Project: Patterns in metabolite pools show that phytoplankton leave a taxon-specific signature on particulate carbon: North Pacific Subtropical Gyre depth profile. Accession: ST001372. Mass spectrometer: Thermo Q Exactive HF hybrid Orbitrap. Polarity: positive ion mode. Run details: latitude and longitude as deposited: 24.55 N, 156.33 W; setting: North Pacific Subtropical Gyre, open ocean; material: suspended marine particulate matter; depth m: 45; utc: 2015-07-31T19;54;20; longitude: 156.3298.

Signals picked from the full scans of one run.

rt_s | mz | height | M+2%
11 | 105.034 | 4.6e4 | -
11 | 100.084 | 4.3e4 | -
11 | 143.107 | 4.1e5 | -
11 | 95.086 | 3.6e5 | -
11 | 109.102 | 3.3e5 | -
11 | 93.022 | 2.7e5 | -
11 | 157.122 | 2.5e5 | -
11 | 127.076 | 2.3e5 | -
11 | 107.086 | 1.6e5 | -
11 | 153.128 | 1.3e5 | -
11 | 114.055 | 1.3e5 | -
11 | 188.103 | 1.2e5 | -
11 | 109.065 | 8.9e4 | -
11 | 148.061 | 7.3e4 | -
11 | 130.069 | 5.5e4 | -
11 | 147.080 | 4.2e4 | -
11 | 116.079 | 4.0e4 | -
12 | 117.103 | 1.6e5 | -
12 | 161.096 | 1.5e5 | -
12 | 101.080 | 9.0e4 | -
12 | 176.103 | 6.8e4 | -
12 | 123.117 | 1.3e5 | -
12 | 108.045 | 7.3e4 | -
12 | 122.060 | 7.1e4 | -
12 | 105.070 | 5.2e4 | -
12 | 171.138 | 2.0e5 | -
12 | 139.076 | 1.7e5 | -
12 | 169.141 | 5.9e4 | -
12 | 183.988 | 5.9e4 | -
13 | 215.164 | 7.9e4 | -
13 | 137.133 | 5.0e4 | -
13 | 436.343 | 4.0e4 | -
13 | 94.066 | 6.4e5 | -
13 | 116.107 | 2.5e5 | -
13 | 141.091 | 2.2e5 | -
13 | 186.185 | 2.0e5 | -
13 | 96.045 | 1.5e5 | -
13 | 96.081 | 1.4e5 | -
13 | 93.070 | 8.0e4 | -
13 | 155.143 | 5.4e4 | -
13 | 179.064 | 5.2e4 | -
13 | 172.170 | 5.1e4 | -
13 | 177.128 | 4.5e4 | -
13 | 138.055 | 4.0e4 | -
13 | 128.107 | 4.3e5 | -
13 | 110.522 | 1.8e5 | -
13 | 98.097 | 6.5e4 | -
14 | 213.983 | 1.1e5 | -
14 | 171.102 | 8.1e4 | -
14 | 149.060 | 6.7e4 | -
14 | 184.076 | 1.4e5 | -
14 | 133.101 | 4.4e4 | -
14 | 149.096 | 4.0e4 | -
14 | 113.108 | 5.0e5 | -
14 | 144.113 | 3.6e5 | -
14 | 157.086 | 1.1e5 | -
14 | 211.119 | 7.1e4 | -
14 | 204.098 | 4.4e4 | -
14 | 186.118 | 3.9e4 | -
15 | 185.154 | 1.5e5 | -
15 | 169.122 | 1.3e5 | -
15 | 125.060 | 1.0e5 | -
15 | 519.140 | 9.8e4 | -
15 | 163.075 | 8.6e4 | -
15 | 214.115 | 7.1e4 | -
15 | 167.143 | 6.2e4 | -
15 | 118.098 | 5.8e4 | -
15 | 149.133 | 4.9e4 | -
15 | 153.055 | 4.5e4 | -
15 | 179.107 | 4.4e4 | -
15 | 181.159 | 5.0e4 | -
15 | 185.115 | 4.3e5 | -
15 | 111.117 | 1.9e5 | -
15 | 143.070 | 7.9e4 | -
15 | 195.102 | 7.7e4 | -
15 | 155.991 | 7.3e4 | -
15 | 213.185 | 6.5e4 | -
15 | 183.138 | 6.0e4 | -
15 | 185.104 | 6.0e4 | -
16 | 199.170 | 3.4e5 | -
16 | 153.091 | 1.4e5 | -
16 | 104.031 | 6.4e4 | -
16 | 223.097 | 6.1e4 | -
16 | 99.014 | 5.8e4 | -
16 | 201.135 | 4.3e4 | -
16 | 115.051 | 4.7e5 | -
16 | 135.117 | 8.3e4 | -
17 | 134.064 | 7.7e4 | -
17 | 183.988 | 6.7e4 | -
17 | 204.139 | 5.6e4 | -
17 | 142.134 | 4.3e4 | -
17 | 146.129 | 7.2e4 | -
17 | 151.076 | 6.2e4 | -
17 | 171.077 | 5.9e4 | -
18 | 199.988 | 4.2e5 | -
18 | 169.977 | 3.2e5 | -
18 | 152.995 | 1.9e5 | -
18 | 251.164 | 4.5e4 | -
18 | 173.030 | 4.2e4 | -
18 | 136.062 | 5.8e5 | -
18 | 170.027 | 5.6e5 | -
18 | 196.048 | 2.4e5 | -
18 | 110.522 | 2.1e5 | -
18 | 102.067 | 1.8e5 | -
18 | 151.098 | 1.4e5 | -
18 | 248.051 | 8.9e4 | -
18 | 224.038 | 8.2e4 | -
18 | 171.102 | 7.5e4 | -
18 | 101.108 | 6.6e4 | -
18 | 142.086 | 5.9e4 | -
18 | 199.133 | 4.7e4 | -
18 | 139.098 | 3.1e5 | -
18 | 128.082 | 2.3e5 | -
18 | 165.114 | 2.2e5 | -
18 | 145.097 | 2.0e5 | -
18 | 141.114 | 8.5e4 | -
18 | 137.988 | 8.3e4 | -
18 | 161.092 | 7.9e4 | -
18 | 171.124 | 5.8e4 | -
18 | 177.091 | 5.2e4 | -
18 | 219.174 | 4.9e4 | -
18 | 158.129 | 4.3e4 | -
18 | 198.124 | 3.9e4 | -
19 | 249.185 | 1.5e5 | -
19 | 167.107 | 1.2e5 | -
19 | 196.017 | 9.1e4 | -
19 | 197.154 | 7.1e4 | -
19 | 165.091 | 5.4e4 | -
19 | 189.135 | 4.6e4 | -
19 | 169.159 | 4.3e4 | -
19 | 183.988 | 6.2e4 | -
19 | 167.129 | 2.9e5 | -
19 | 194.118 | 2.1e5 | -
19 | 294.000 | 7.7e4 | -
19 | 120.066 | 7.5e4 | -
20 | 169.145 | 1.8e5 | -
20 | 149.056 | 5.3e4 | -
20 | 156.077 | 2.2e5 | -
20 | 174.088 | 1.0e5 | -
20 | 185.140 | 7.9e4 | -
20 | 170.129 | 6.7e4 | -
20 | 177.055 | 6.1e4 | -
20 | 167.549 | 4.9e4 | -
20 | 160.072 | 4.9e4 | -
20 | 202.083 | 4.7e4 | -
20 | 107.071 | 5.9e5 | -
20 | 102.055 | 5.9e5 | -
20 | 158.154 | 4.1e5 | -
20 | 100.113 | 3.7e5 | -
20 | 104.071 | 3.4e5 | -
20 | 231.116 | 3.3e5 | -
20 | 180.160 | 2.5e5 | -
20 | 127.050 | 2.3e5 | -
20 | 208.191 | 2.1e5 | -
20 | 130.087 | 2.0e5 | -
20 | 259.148 | 1.4e5 | -
20 | 142.123 | 1.3e5 | -
20 | 180.990 | 1.2e5 | -
20 | 118.087 | 1.1e5 | -
20 | 128.071 | 1.0e5 | -
20 | 116.017 | 1.0e5 | -
20 | 144.138 | 9.2e4 | -
20 | 209.154 | 8.0e4 | -
20 | 144.102 | 7.8e4 | -
20 | 227.983 | 6.3e4 | -
20 | 115.039 | 6.2e4 | -
20 | 108.081 | 5.6e4 | -
20 | 224.012 | 5.6e4 | -
20 | 211.170 | 5.0e4 | -
20 | 144.066 | 4.9e4 | -
20 | 135.102 | 4.8e4 | -
20 | 217.180 | 4.8e4 | -
20 | 136.076 | 4.7e4 | -
20 | 140.071 | 4.1e4 | -
20 | 164.082 | 4.0e4 | -
20 | 138.055 | 3.9e4 | -
21 | 127.106 | 1.3e5 | -
21 | 132.077 | 7.8e4 | -
21 | 186.124 | 5.2e4 | -
21 | 213.135 | 4.4e4 | -
21 | 129.102 | 2.7e5 | -
21 | 158.093 | 2.6e5 | -
21 | 130.098 | 2.3e5 | -
21 | 160.108 | 1.4e5 | -
21 | 130.134 | 1.4e5 | -
21 | 175.071 | 7.2e4 | -
21 | 132.113 | 5.5e4 | -
21 | 100.087 | 5.5e5 | -
21 | 99.092 | 3.8e5 | -
21 | 133.097 | 3.6e5 | -
21 | 144.113 | 3.4e5 | -
21 | 172.108 | 2.8e5 | -
21 | 133.061 | 2.6e5 | -
21 | 186.088 | 1.3e5 | -
21 | 181.109 | 1.3e5 | -
21 | 154.134 | 8.0e4 | -
21 | 199.119 | 6.9e4 | -
21 | 201.135 | 4.1e4 | -
22 | 201.124 | 3.9e4 | -
23 | 339.069 | 7.0e4 | -
23 | 185.117 | 6.0e4 | -
23 | 139.982 | 8.4e4 | -
23 | 227.201 | 5.3e4 | -
23 | 214.055 | 4.8e4 | -
24 | 196.550 | 5.1e4 | -
24 | 145.061 | 2.3e5 | -
24 | 149.092 | 1.0e5 | -
24 | 173.092 | 7.4e4 | -
25 | 217.107 | 6.8e4 | -
25 | 190.119 | 4.9e4 | -
25 | 111.045 | 5.8e5 | -
25 | 98.061 | 2.4e5 | -
25 | 110.061 | 2.3e5 | -
25 | 123.056 | 1.7e5 | -
25 | 112.076 | 1.7e5 | -
25 | 129.055 | 1.6e5 | -
25 | 126.055 | 1.1e5 | -
25 | 109.029 | 1.1e5 | -
25 | 214.115 | 8.0e4 | -
25 | 155.070 | 6.8e4 | -
25 | 141.055 | 6.0e4 | -
25 | 141.047 | 1.3e5 | -
25 | 185.024 | 4.8e4 | -
25 | 102.971 | 4.8e4 | -
25 | 213.283 | 4.0e4 | -
26 | 199.181 | 2.8e5 | -
26 | 159.011 | 2.1e5 | -
26 | 195.088 | 1.9e5 | -
26 | 200.038 | 1.7e5 | -
26 | 130.061 | 1.5e5 | -
26 | 113.024 | 1.4e5 | -
26 | 159.113 | 7.9e4 | -
26 | 181.122 | 7.7e4 | -
26 | 273.127 | 7.5e4 | -
26 | 169.086 | 6.1e4 | -
26 | 183.102 | 6.0e4 | -
26 | 195.138 | 5.9e4 | -
26 | 200.147 | 5.8e4 | -
26 | 271.227 | 5.1e4 | -
26 | 138.055 | 5.0e4 | -
26 | 135.077 | 1.9e5 | -
26 | 195.123 | 1.6e5 | -
26 | 241.216 | 4.8e4 | -
26 | 91.051 | 1.3e5 | -
27 | 116.082 | 2.8e5 | -
27 | 146.093 | 1.1e5 | -
27 | 174.124 | 1.1e5 | -
27 | 152.017 | 5.7e4 | -
27 | 104.090 | 4.8e4 | -
27 | 183.088 | 4.5e4 | -
27 | 90.056 | 3.5e5 | -
27 | 134.045 | 2.0e5 | -
28 | 92.035 | 8.5e4 | -
29 | 136.062 | 5.9e5 | -
29 | 127.039 | 4.6e5 | -
29 | 141.047 | 1.4e5 | -
29 | 115.039 | 4.0e4 | -
29 | 138.480 | 1.7e5 | -
29 | 125.964 | 6.3e4 | -
29 | 99.014 | 5.3e4 | -
30 | 143.040 | 4.3e5 | -
30 | 167.999 | 1.2e5 | -
30 | 166.991 | 7.7e4 | -
30 | 120.024 | 2.3e5 | -
30 | 158.003 | 2.2e5 | -
30 | 130.008 | 1.3e5 | -
30 | 148.019 | 1.1e5 | -
30 | 171.035 | 7.0e4 | -
30 | 176.014 | 6.4e4 | -
31 | 115.095 | 8.3e4 | -
31 | 106.050 | 2.1e5 | -
31 | 155.994 | 1.2e5 | -
31 | 99.075 | 6.2e4 | -
32 | 110.522 | 1.8e5 | -
32 | 170.093 | 2.7e5 | -
32 | 143.082 | 2.3e5 | -
32 | 216.097 | 1.8e5 | -
32 | 171.102 | 6.4e4 | -
32 | 177.087 | 6.0e4 | -
32 | 238.130 | 5.1e4 | -
33 | 278.027 | 1.1e5 | -
33 | 176.554 | 1.1e5 | -
33 | 145.035 | 9.1e4 | -
33 | 148.080 | 4.8e4 | -
33 | 99.532 | 6.7e4 | -
33 | 188.564 | 6.2e4 | -
33 | 180.045 | 4.4e4 | -
33 | 214.115 | 6.8e4 | -
34 | 195.025 | 5.9e5 | -
35 | 182.033 | 5.4e5 | -
35 | 194.041 | 4.7e5 | -
35 | 150.028 | 4.2e5 | -
35 | 141.007 | 3.5e5 | -
35 | 166.046 | 3.0e5 | -
35 | 231.517 | 6.4e5 | -
35 | 279.978 | 6.2e5 | -
35 | 268.993 | 6.2e5 | -
35 | 256.486 | 5.6e5 | -
35 | 213.001 | 5.2e5 | -
35 | 187.988 | 4.6e5 | -
35 | 197.041 | 6.4e5 | -
35 | 261.461 | 5.0e5 | -
35 | 170.041 | 4.9e5 | -
35 | 334.429 | 4.6e5 | -
35 | 292.484 | 4.4e5 | -
36 | 185.498 | 6.1e5 | -
36 | 330.941 | 5.8e5 | -
36 | 231.108 | 5.6e5 | -
36 | 271.448 | 5.5e5 | -
36 | 280.478 | 4.9e5 | -
36 | 287.966 | 4.7e5 | -
36 | 331.441 | 4.5e5 | -
36 | 279.960 | 4.4e5 | -
36 | 131.997 | 5.6e5 | -
36 | 528.354 | 5.3e5 | -
36 | 103.549 | 5.2e5 | -
36 | 219.991 | 5.2e5 | -
36 | 282.956 | 5.2e5 | -
36 | 286.967 | 5.1e5 | -
36 | 104.908 | 5.0e5 | -
36 | 285.946 | 4.7e5 | -
36 | 244.499 | 4.6e5 | -
36 | 469.889 | 4.3e5 | -
36 | 265.967 | 4.2e5 | -
36 | 99.532 | 3.8e5 | -
36 | 136.484 | 3.6e5 | -
36 | 433.933 | 6.4e5 | -
36 | 160.516 | 6.3e5 | -
36 | 293.434 | 6.3e5 | -
36 | 169.564 | 6.3e5 | -
36 | 327.612 | 6.3e5 | -
36 | 234.482 | 6.2e5 | -
36 | 382.934 | 6.0e5 | -
36 | 339.928 | 5.8e5 | -
36 | 242.978 | 5.8e5 | -
36 | 298.950 | 5.6e5 | -
36 | 366.428 | 5.2e5 | -
36 | 296.461 | 5.2e5 | -
36 | 102.971 | 5.0e5 | -
36 | 238.965 | 4.9e5 | -
36 | 299.943 | 4.6e5 | -
36 | 256.007 | 4.4e5 | -
36 | 166.550 | 4.2e5 | -
36 | 212.478 | 4.0e5 | -
36 | 276.440 | 3.9e5 | -
36 | 357.921 | 3.7e5 | -
36 | 300.975 | 3.4e5 | -
37 | 171.508 | 6.5e5 | -
37 | 234.464 | 6.3e5 | -
37 | 360.410 | 6.3e5 | -
37 | 363.438 | 6.3e5 | -
37 | 374.946 | 6.3e5 | -
37 | 319.447 | 6.2e5 | -
37 | 167.549 | 6.1e5 | -
37 | 503.373 | 6.1e5 | -
37 | 183.018 | 6.1e5 | -
37 | 366.926 | 6.0e5 | -
37 | 502.872 | 5.9e5 | -
37 | 471.867 | 5.8e5 | -
37 | 263.050 | 5.8e5 | -
37 | 447.914 | 5.7e5 | -
37 | 365.927 | 5.7e5 | -
37 | 375.944 | 5.7e5 | -
37 | 413.240 | 5.6e5 | -
37 | 198.005 | 5.6e5 | -
37 | 219.468 | 5.6e5 | -
37 | 314.946 | 5.5e5 | -
37 | 236.493 | 5.5e5 | -
37 | 281.939 | 5.5e5 | -
37 | 191.521 | 5.4e5 | -
37 | 140.503 | 5.3e5 | -
37 | 426.895 | 5.3e5 | -
37 | 327.977 | 5.2e5 | -
37 | 213.982 | 5.2e5 | -
37 | 374.914 | 5.0e5 | -
37 | 284.429 | 4.9e5 | -
37 | 260.555 | 4.7e5 | -
37 | 240.042 | 4.4e5 | -
37 | 131.498 | 4.4e5 | -
37 | 499.352 | 4.4e5 | -
37 | 292.625 | 4.4e5 | -
37 | 248.030 | 4.2e5 | -
37 | 284.004 | 4.1e5 | -
37 | 178.996 | 4.0e5 | -
37 | 273.951 | 3.7e5 | -
37 | 127.479 | 3.6e5 | -
37 | 364.437 | 3.6e5 | -
37 | 286.444 | 3.6e5 | -
37 | 412.896 | 3.4e5 | -
37 | 351.912 | 6.5e5 | -
37 | 375.446 | 6.5e5 | -
37 | 292.959 | 6.5e5 | -
37 | 255.009 | 6.4e5 | -
37 | 176.027 | 6.3e5 | -
37 | 177.517 | 6.1e5 | -
37 | 129.981 | 5.7e5 | -
37 | 504.869 | 5.7e5 | -
37 | 457.868 | 5.7e5 | -
37 | 472.866 | 5.5e5 | -
37 | 383.933 | 5.5e5 | -
